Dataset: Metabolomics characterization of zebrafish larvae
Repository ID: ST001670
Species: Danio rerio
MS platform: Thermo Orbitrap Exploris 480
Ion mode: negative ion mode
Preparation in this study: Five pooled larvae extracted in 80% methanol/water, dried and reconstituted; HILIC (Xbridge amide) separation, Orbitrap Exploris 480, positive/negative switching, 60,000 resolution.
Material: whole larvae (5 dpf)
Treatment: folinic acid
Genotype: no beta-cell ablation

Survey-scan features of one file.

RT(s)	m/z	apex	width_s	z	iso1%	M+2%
127	137.024	6.1e5	6	-	-	-
127	233.155	4.4e5	6	-	-	-
127	224.541	4.0e5	6	2	22	-
127	341.160	3.7e5	5	1	23	-
127	195.139	3.6e5	6	-	-	-
127	449.150	3.0e5	5	-	-	-
127	442.227	3.0e5	10	-	-	-
127	423.221	2.5e5	5	-	-	-
127	797.560	2.2e5	10	1	59	-
127	367.216	2.0e5	4	-	-	-
127	360.185	1.9e5	9	-	-	-
127	283.243	1.6e5	4	-	-	-
127	395.220	1.6e5	3	-	-	-
127	464.105	1.5e5	7	-	-	-
127	446.258	1.5e5	4	-	-	-
127	361.588	1.4e5	7	-	-	-
127	298.112	1.4e5	8	-	-	-
127	305.125	1.4e5	5	-	-	-
127	244.970	1.2e5	6	-	-	-
127	270.081	1.2e5	5	-	-	-
127	158.893	1.1e5	13	-	-	-
127	232.547	1.0e5	6	-	-	-
127	229.181	9.4e4	9	-	-	-
127	81.809	8.5e4	3	-	-	-
127	306.138	7.9e4	4	-	-	-
127	188.111	7.7e4	3	-	-	-
127	374.037	7.2e4	4	-	-	-
127	160.935	7.1e4	10	-	-	-
127	414.195	7.1e4	9	-	-	-
128	79.030	5.2e5	6	-	-	-
128	256.029	3.1e5	4	-	-	-
128	527.268	2.7e5	13	1	36	-
128	346.133	2.7e5	9	-	-	-
128	199.025	2.6e5	5	-	-	-
128	223.134	2.2e5	8	-	-	-
128	236.079	2.1e5	4	-	-	-
128	362.107	1.7e5	6	-	-	-
128	332.154	1.4e5	4	-	-	-
128	420.242	1.4e5	7	-	-	-
128	350.037	1.3e5	3	-	-	-
128	288.055	9.6e4	5	-	-	-
128	115.076	9.3e4	9	-	-	-
128	161.894	9.1e4	14	-	-	-
128	518.243	8.2e4	5	-	-	-
128	434.256	7.0e4	12	-	-	-
128	281.106	6.4e4	3	-	-	-
128	136.892	6.0e5	14	-	-	-
128	277.217	5.6e5	7	-	-	-
128	315.233	2.6e5	7	-	-	-
128	159.066	2.5e5	6	-	-	-
128	135.895	2.4e5	10	-	-	-
128	224.804	1.2e5	7	-	-	-
128	247.170	1.1e5	12	-	-	-
128	127.001	1.0e5	15	-	-	-
128	296.119	8.9e4	3	-	-	-
128	343.228	6.9e4	4	-	-	-
128	257.212	6.7e4	3	-	-	-
129	275.165	5.4e5	5	1	21	-
129	269.139	1.7e5	10	-	-	-
129	275.202	1.4e5	5	-	-	-
129	271.155	1.3e5	12	-	-	-
129	251.093	1.2e5	10	-	-	-
129	236.060	1.2e5	5	-	-	-
129	243.197	1.2e5	7	-	-	-
129	406.227	9.4e4	16	-	-	-
129	132.900	8.2e4	17	-	-	-
129	96.970	7.4e4	10	-	-	-
129	155.071	6.5e4	5	-	-	-
130	592.394	3.4e5	7	-	-	-
130	271.933	3.1e5	6	-	-	-
130	296.096	2.5e5	7	-	-	-
130	368.131	2.4e5	6	-	-	-
130	348.149	2.2e5	6	-	-	-
130	254.221	2.0e5	6	-	-	-
130	311.259	1.9e5	4	-	-	-
130	278.221	1.9e5	4	-	-	-
130	349.188	1.9e5	12	-	-	-
130	223.570	1.8e5	6	-	-	-
130	134.047	1.6e5	6	-	-	-
130	239.108	1.5e5	7	-	-	-
130	201.113	1.3e5	4	-	-	-
130	263.165	1.2e5	12	-	-	-
130	180.034	1.5e5	5	-	-	-
130	473.312	1.2e5	7	-	-	-
130	228.993	1.1e5	4	-	-	-
130	82.954	1.0e5	4	-	-	-
130	641.382	9.0e4	5	-	-	-
130	101.024	8.7e4	18	-	-	-
130	163.113	8.6e4	10	-	-	-
130	114.934	6.1e4	7	-	-	-
131	345.022	1.5e5	3	-	-	-
131	173.007	1.4e5	7	-	-	-
131	603.390	8.3e4	6	-	-	-
132	322.169	6.4e5	15	1	12	-
132	305.249	6.4e5	10	1	20	-
132	267.233	4.6e5	3	-	-	-
132	270.207	4.0e5	7	-	-	-
132	265.181	3.9e5	7	-	-	-
132	207.103	3.4e5	6	-	-	-
132	283.228	3.4e5	6	-	-	-
132	459.296	3.3e5	8	-	-	-
132	357.150	3.0e5	5	-	-	-
132	294.081	2.9e5	7	-	-	-
132	355.264	2.8e5	8	-	-	-
132	778.420	2.5e5	4	1	46	-
132	587.358	2.4e5	3	-	-	-
132	322.239	2.4e5	8	-	-	-
132	525.252	2.1e5	6	-	-	-
132	778.513	2.1e5	3	-	-	-
132	193.123	2.0e5	4	-	-	-
132	79.958	1.9e5	7	-	-	-
132	370.132	1.9e5	7	-	-	-
132	193.160	1.8e5	5	-	-	-
132	295.134	1.8e5	4	-	-	-
132	442.191	1.8e5	6	-	-	-
132	545.315	1.7e5	5	-	-	-
132	309.207	1.7e5	6	-	-	-
132	296.231	1.3e5	6	-	-	-
132	260.096	1.2e5	8	-	-	-
132	339.290	1.2e5	6	-	-	-
132	325.239	1.2e5	10	-	-	-
132	251.202	9.4e4	5	-	-	-
132	416.211	9.1e4	7	-	-	-
132	239.202	8.4e4	5	-	-	-
132	323.221	8.3e4	7	-	-	-
133	375.052	6.3e5	5	-	-	-
133	299.259	6.1e5	4	1	23	-
133	351.221	5.1e5	5	-	-	-
133	313.181	4.9e5	4	-	-	-
133	445.280	4.8e5	7	1	27	-
133	431.265	4.6e5	8	-	-	-
133	220.147	4.5e5	5	-	-	-
133	365.269	3.5e5	3	-	-	-
133	213.186	3.1e5	5	-	-	-
133	246.081	2.8e5	5	-	-	-
133	301.239	2.8e5	11	-	-	-
133	249.186	2.7e5	6	-	-	-
133	267.196	2.2e5	3	-	-	-
133	389.091	2.1e5	6	-	-	-
133	192.017	2.1e5	5	-	-	-
133	244.138	1.9e5	6	-	-	-
133	257.176	1.9e5	5	-	-	-
133	154.471	1.8e5	3	-	-	-
133	267.160	1.7e5	12	-	-	-
133	215.165	1.6e5	9	-	-	-
133	383.280	1.6e5	3	-	-	-
133	485.068	1.6e5	4	-	-	-
133	251.165	1.4e5	8	-	-	-
133	281.212	1.3e5	7	-	-	-
133	215.129	1.2e5	5	-	-	-
133	300.012	1.1e5	4	-	-	-
133	216.854	1.1e5	6	-	-	-
133	393.101	1.0e5	3	-	-	-
133	158.939	9.5e4	12	-	-	-
133	235.170	9.1e4	12	-	-	-
133	157.087	8.5e4	10	-	-	-
133	137.892	7.5e4	14	-	-	-
133	260.060	5.1e5	6	-	-	-
133	388.156	3.2e5	7	-	-	-
133	207.139	3.1e5	5	-	-	-
133	264.091	3.1e5	5	-	-	-
133	281.176	2.2e5	8	-	-	-
133	100.934	1.5e5	13	-	-	-
133	309.040	1.4e5	6	-	-	-
133	321.063	1.3e5	5	-	-	-
133	519.202	1.3e5	4	-	-	-
133	323.150	1.2e5	6	-	-	-
133	144.923	1.2e5	10	-	-	-
133	153.982	1.1e5	7	-	-	-
133	121.016	9.4e4	20	-	-	-
133	443.265	9.0e4	10	-	-	-
133	738.575	6.6e4	5	-	-	-
134	164.074	3.7e5	8	-	-	-
134	225.150	3.5e5	7	-	-	-
134	209.096	1.4e5	9	-	-	-
134	392.211	1.4e5	6	-	-	-
134	794.506	1.2e5	8	-	-	-
134	162.982	8.2e4	18	-	-	-
134	94.013	7.2e4	6	-	-	-
135	267.091	6.7e5	5	-	-	-
135	271.228	5.8e5	6	1	25	-
135	256.065	4.3e5	5	-	-	-
135	793.502	1.3e5	9	-	-	-
135	115.040	1.1e5	16	-	-	-
135	299.186	9.5e4	15	-	-	-
135	291.160	6.5e5	7	-	-	-
135	545.278	5.7e5	6	1	27	-
135	315.197	4.9e5	4	1	20	-
135	630.485	4.8e5	6	1	41	-
135	323.186	4.1e5	7	-	-	-
135	434.266	3.5e5	5	1	33	-
135	621.401	3.5e5	9	1	58	-
135	236.096	3.3e5	7	-	-	-
135	307.192	2.6e5	8	-	-	-
135	197.097	2.5e5	5	-	-	-
135	366.193	2.4e5	13	-	-	-
135	440.211	2.4e5	14	-	-	-
135	307.155	2.2e5	7	-	-	-
135	371.066	2.1e5	5	-	-	-
135	295.155	2.1e5	7	-	-	-
